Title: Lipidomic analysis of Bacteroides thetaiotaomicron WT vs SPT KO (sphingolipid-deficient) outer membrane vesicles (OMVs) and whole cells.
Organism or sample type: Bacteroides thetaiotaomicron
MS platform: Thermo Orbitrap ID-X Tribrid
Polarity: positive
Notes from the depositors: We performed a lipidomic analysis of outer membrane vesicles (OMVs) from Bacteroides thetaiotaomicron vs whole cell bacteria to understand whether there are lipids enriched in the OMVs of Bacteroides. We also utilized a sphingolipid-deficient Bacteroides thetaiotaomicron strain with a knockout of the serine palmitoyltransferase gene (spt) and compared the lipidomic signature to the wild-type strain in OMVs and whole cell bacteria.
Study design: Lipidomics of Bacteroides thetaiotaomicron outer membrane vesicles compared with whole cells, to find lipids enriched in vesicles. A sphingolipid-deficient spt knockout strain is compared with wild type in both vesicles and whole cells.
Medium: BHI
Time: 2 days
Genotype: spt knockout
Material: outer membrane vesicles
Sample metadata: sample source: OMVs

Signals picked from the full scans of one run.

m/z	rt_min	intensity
454.278	4.87	5.1e4
430.389	4.87	5.0e4
454.293	4.87	1.5e5
488.900	4.87	5.5e4
392.881	4.87	5.2e4
402.216	4.88	6.5e4
300.290	4.88	6.0e4
285.221	4.89	1.5e5
451.225	4.89	2.4e5
494.369	4.89	1.9e5
538.395	4.89	5.1e4
280.264	4.91	3.1e5
302.245	4.91	3.0e5
520.395	4.91	1.2e5
683.424	4.91	1.1e5
705.438	4.91	7.7e4
263.237	4.91	7.7e4
394.295	4.91	7.6e4
351.251	4.91	5.2e4
314.342	4.92	2.8e5
474.884	4.92	7.0e4
639.398	4.93	1.7e5
661.411	4.93	1.4e5
878.641	4.93	6.2e4
426.325	4.93	4.7e4
834.615	4.93	1.3e5
393.317	4.93	6.1e4
617.385	4.94	2.3e5
790.589	4.94	1.8e5
403.306	4.94	7.8e4
556.406	4.94	4.7e4
595.372	4.95	2.9e5
223.064	4.95	5.9e4
573.359	4.95	2.6e5
1128.683	4.95	8.8e4
327.337	4.95	6.2e4
442.868	4.95	6.0e4
1084.657	4.96	1.1e5
369.384	4.96	8.8e4
392.314	4.97	2.5e5
551.346	4.97	2.2e5
1040.631	4.97	1.6e5
336.326	4.97	1.1e5
400.379	4.97	7.5e4
529.332	4.97	1.7e5
376.319	4.97	1.6e5
507.319	4.97	1.2e5
327.301	4.97	6.2e4
352.321	4.97	5.9e4
996.605	4.98	1.9e5
465.379	4.98	7.9e4
952.579	4.99	2.3e5
239.149	4.99	1.9e5
467.346	4.99	7.9e4
485.306	4.99	7.8e4
479.124	4.99	6.9e4
403.138	4.99	5.8e4
349.166	4.99	5.1e4
283.175	4.99	5.0e4
417.154	4.99	4.7e4
908.553	4.99	2.4e5
335.151	4.99	8.2e4
299.189	4.99	6.7e4
443.335	4.99	6.2e4
411.137	4.99	5.7e4
267.163	4.99	5.5e4
397.121	4.99	5.2e4
864.526	5.00	2.1e5
433.331	5.00	6.0e4
410.183	5.00	5.6e4
573.138	5.00	5.0e4
313.274	5.00	4.8e4
516.390	5.00	4.7e4
643.384	5.00	4.7e4
269.248	5.01	3.3e5
403.231	5.01	2.8e5
407.208	5.01	2.6e5
461.180	5.01	2.3e5
633.438	5.01	2.0e5
532.338	5.01	1.9e5
304.285	5.01	1.9e5
251.237	5.01	1.7e5
421.187	5.01	1.7e5
475.196	5.01	1.6e5
430.389	5.01	1.5e5
523.151	5.01	1.3e5
611.456	5.01	9.9e4
695.408	5.01	8.4e4
701.426	5.01	8.2e4
579.155	5.01	7.4e4
639.455	5.01	6.3e4
559.122	5.01	5.8e4
627.109	5.01	5.3e4
777.412	5.01	4.7e4
455.163	5.01	2.2e5
820.500	5.01	1.8e5
469.179	5.01	1.8e5
537.166	5.01	1.6e5
565.139	5.01	9.3e4
529.168	5.01	8.8e4
543.183	5.01	8.4e4
641.125	5.01	7.9e4
763.396	5.01	6.9e4
551.182	5.01	6.3e4
605.154	5.01	5.3e4
399.210	5.01	5.3e4
368.259	5.01	4.8e4
776.474	5.02	1.4e5
709.113	5.02	4.9e4
732.447	5.03	1.0e5
450.873	5.03	1.0e5
688.421	5.03	7.0e4
289.274	5.03	6.0e4
333.300	5.04	1.3e5
371.101	5.04	1.1e5
341.316	5.04	8.0e4
531.274	5.04	6.4e4
350.327	5.04	5.7e4
644.395	5.04	4.8e4
355.070	5.05	9.0e4
562.395	5.07	5.4e4
278.245	5.08	2.6e5
468.867	5.09	1.4e5
442.868	5.09	6.0e4
432.896	5.09	4.9e4
364.908	5.09	7.3e4
383.277	5.10	1.7e5
397.293	5.10	1.4e5
378.322	5.10	1.1e5
427.303	5.10	7.3e4
440.322	5.10	5.1e4
209.102	5.10	4.8e4
730.532	5.11	2.9e5
253.128	5.11	2.2e5
449.347	5.11	1.8e5
774.558	5.11	1.2e5
471.329	5.11	8.9e4
405.321	5.11	7.8e4
392.881	5.11	5.6e4
585.427	5.11	4.7e4
549.416	5.12	1.7e5
333.279	5.13	5.1e4
430.389	5.13	9.4e4
400.879	5.14	1.7e5
441.298	5.14	1.3e5
406.896	5.14	1.2e5
270.921	5.14	1.0e5
256.906	5.14	7.0e4
496.898	5.14	7.0e4
378.924	5.14	6.7e4
270.279	5.14	6.1e4
484.856	5.14	6.0e4
536.854	5.14	5.9e4
248.966	5.14	5.7e4
324.952	5.14	5.6e4
428.911	5.14	4.7e4
436.851	5.14	4.7e4
583.386	5.15	1.7e5
482.883	5.15	1.3e5
352.925	5.15	1.1e5
474.884	5.15	7.4e4
600.325	5.15	1.9e5
594.308	5.15	1.6e5
302.938	5.15	1.0e5
531.274	5.15	9.8e4
616.290	5.15	7.7e4
608.324	5.15	4.7e4
788.610	5.15	4.7e4
488.900	5.16	6.6e4
456.864	5.17	6.7e4
454.851	5.17	6.7e4
420.912	5.17	7.1e4
428.852	5.17	4.7e4
508.385	5.19	1.2e5
330.197	5.21	6.2e4
545.385	5.23	3.2e5
287.196	5.23	2.4e5
872.566	5.23	2.3e5
689.359	5.23	2.3e5
479.124	5.23	2.2e5
340.216	5.23	2.1e5
871.562	5.23	1.8e5
428.891	5.23	1.6e5
627.388	5.23	1.4e5
711.314	5.23	1.4e5
515.095	5.23	1.2e5
810.595	5.23	1.1e5
717.331	5.23	1.1e5
583.083	5.23	7.4e4
299.189	5.23	3.3e5
995.471	5.23	2.2e5
327.184	5.23	2.0e5
621.371	5.23	2.0e5
681.360	5.23	1.5e5
344.316	5.23	1.4e5
923.494	5.23	1.4e5
809.592	5.23	1.3e5
521.112	5.23	1.1e5
439.168	5.23	1.1e5
744.265	5.23	9.4e4
226.180	5.23	9.0e4
757.347	5.23	8.3e4
804.604	5.23	7.9e4
945.571	5.23	7.9e4
561.127	5.23	7.5e4
443.163	5.23	7.4e4
1293.642	5.24	3.0e5
760.579	5.24	2.6e5
710.395	5.24	2.6e5
493.140	5.24	2.6e5
682.363	5.24	2.4e5
785.905	5.24	2.4e5
917.477	5.24	2.3e5
354.337	5.24	1.9e5
1314.123	5.24	1.7e5
485.141	5.24	1.6e5
725.330	5.24	1.4e5
803.575	5.24	1.3e5
864.036	5.24	1.3e5
644.264	5.24	1.2e5
499.157	5.24	1.2e5
581.227	5.24	8.7e4
403.321	5.24	7.4e4
735.274	5.24	2.6e5
645.819	5.24	2.4e5
1311.645	5.24	2.1e5
788.382	5.24	1.7e5
507.155	5.24	1.5e5
364.185	5.24	1.5e5
535.128	5.24	1.3e5
793.318	5.24	1.3e5
758.379	5.24	1.2e5
597.099	5.24	1.1e5
445.185	5.24	1.1e5
880.489	5.24	9.4e4
736.411	5.24	8.7e4
1312.145	5.24	8.4e4
985.465	5.24	8.2e4
622.281	5.24	8.1e4
864.494	5.24	7.7e4
529.111	5.25	1.4e5
336.326	5.25	1.1e5
731.347	5.25	9.8e4
313.274	5.26	1.4e5
918.578	5.26	1.7e5
417.336	5.26	1.1e5
376.319	5.26	9.0e4
659.252	5.26	7.6e4
457.329	5.27	2.4e5
473.282	5.27	5.8e4
940.560	5.28	1.4e5
435.368	5.28	1.8e5
239.149	5.28	7.9e4
265.253	5.28	4.8e4
338.342	5.30	8.3e4
578.437	5.30	1.8e5
613.373	5.30	1.7e5
675.343	5.30	1.4e5
607.356	5.30	1.3e5
545.385	5.30	1.3e5
689.359	5.30	1.3e5
621.372	5.30	8.4e4
871.563	5.30	7.8e4
287.196	5.30	7.3e4
627.389	5.30	7.2e4
711.315	5.30	5.1e4
523.404	5.31	1.8e5
681.360	5.31	6.1e4
861.305	5.31	5.2e4
803.575	5.31	4.7e4
603.116	5.32	5.2e4
665.086	5.32	5.8e4
614.448	5.33	5.4e4
703.495	5.34	4.7e4
450.873	5.36	9.0e4
346.908	5.38	9.1e4
425.215	5.38	7.5e4
309.276	5.38	2.0e5
449.372	5.39	2.5e5
324.893	5.39	1.2e5
324.326	5.39	6.6e4
846.652	5.39	4.9e4
406.896	5.40	1.0e5
340.394	5.40	9.0e4
378.924	5.40	6.1e4
454.867	5.41	1.3e5
496.898	5.42	5.6e4
442.868	5.43	6.3e4
358.891	5.43	4.8e4
381.261	5.44	9.2e4
363.253	5.44	8.8e4
420.912	5.44	7.0e4
484.856	5.44	5.5e4
385.235	5.44	2.0e5
428.911	5.44	5.1e4
441.298	5.45	1.4e5
468.867	5.46	1.5e5
270.921	5.46	9.6e4
400.879	5.47	1.8e5
452.870	5.47	1.8e5
352.925	5.47	1.1e5
386.864	5.47	1.0e5
234.950	5.47	7.1e4
456.864	5.47	6.7e4
536.854	5.47	5.0e4
488.900	5.49	5.9e4
539.256	5.49	5.6e4
607.458	5.50	2.2e5
282.905	5.50	8.5e4
256.906	5.50	8.2e4
364.908	5.50	7.7e4
419.208	5.51	7.1e4
414.895	5.52	1.4e5
302.938	5.52	9.6e4
474.884	5.52	8.1e4
392.881	5.52	6.0e4
428.852	5.52	4.7e4
338.909	5.52	1.8e5
482.883	5.52	1.3e5
318.876	5.52	8.1e4
460.868	5.52	4.7e4
332.892	5.53	1.4e5
288.922	5.53	9.1e4
454.851	5.53	8.2e4
504.838	5.53	5.1e4
406.293	5.55	2.1e5
243.195	5.55	1.6e5
793.628	5.55	1.5e5
211.169	5.55	9.8e4
362.303	5.56	2.6e5
266.173	5.56	2.4e5
424.283	5.56	2.4e5
242.211	5.56	2.0e5
444.380	5.56	1.7e5
362.290	5.58	5.1e4
249.185	5.58	5.0e4
679.102	5.58	6.2e4
355.332	5.60	6.9e4
904.694	5.60	5.8e4
602.357	5.61	9.8e4
535.128	5.62	1.1e5
549.144	5.62	9.6e4
597.099	5.62	6.2e4
507.156	5.62	2.3e5
493.140	5.62	1.6e5
597.401	5.62	1.4e5
499.157	5.62	1.2e5
513.173	5.62	8.4e4
529.111	5.62	7.2e4
491.265	5.62	5.9e4
431.169	5.63	2.8e5
445.185	5.63	2.5e5
745.363	5.63	9.6e4
759.379	5.63	7.3e4
731.407	5.63	5.4e4
459.201	5.63	5.0e4
425.153	5.64	2.9e5
913.610	5.64	2.7e5
354.232	5.64	2.5e5
851.639	5.64	2.4e5
703.375	5.64	2.3e5
655.420	5.64	1.8e5
753.362	5.64	1.1e5
369.199	5.64	1.0e5
1123.845	5.64	1.0e5
453.184	5.64	9.3e4
611.456	5.64	9.1e4
955.598	5.64	7.4e4
579.434	5.64	6.0e4
457.179	5.64	5.8e4
448.160	5.64	5.0e4
642.515	5.64	5.0e4
785.378	5.64	4.8e4
1031.584	5.64	4.7e4
845.622	5.64	2.4e5
649.403	5.64	2.2e5
717.391	5.64	2.2e5
341.200	5.64	1.8e5
709.392	5.64	1.5e5
927.625	5.64	1.3e5
919.627	5.64	9.3e4
723.408	5.64	7.2e4
1191.832	5.64	7.0e4
981.597	5.64	6.5e4
1017.568	5.64	5.6e4
995.613	5.64	5.4e4
720.365	5.64	5.4e4
1227.803	5.64	4.9e4
555.332	5.65	3.2e5
439.168	5.65	3.2e5
791.467	5.65	1.6e5
769.485	5.65	1.5e5
587.249	5.65	1.4e5
513.253	5.65	1.2e5
739.346	5.65	9.7e4
807.334	5.65	6.6e4
821.349	5.65	6.4e4
797.484	5.65	5.7e4
598.489	5.65	5.7e4
446.189	5.65	5.2e4
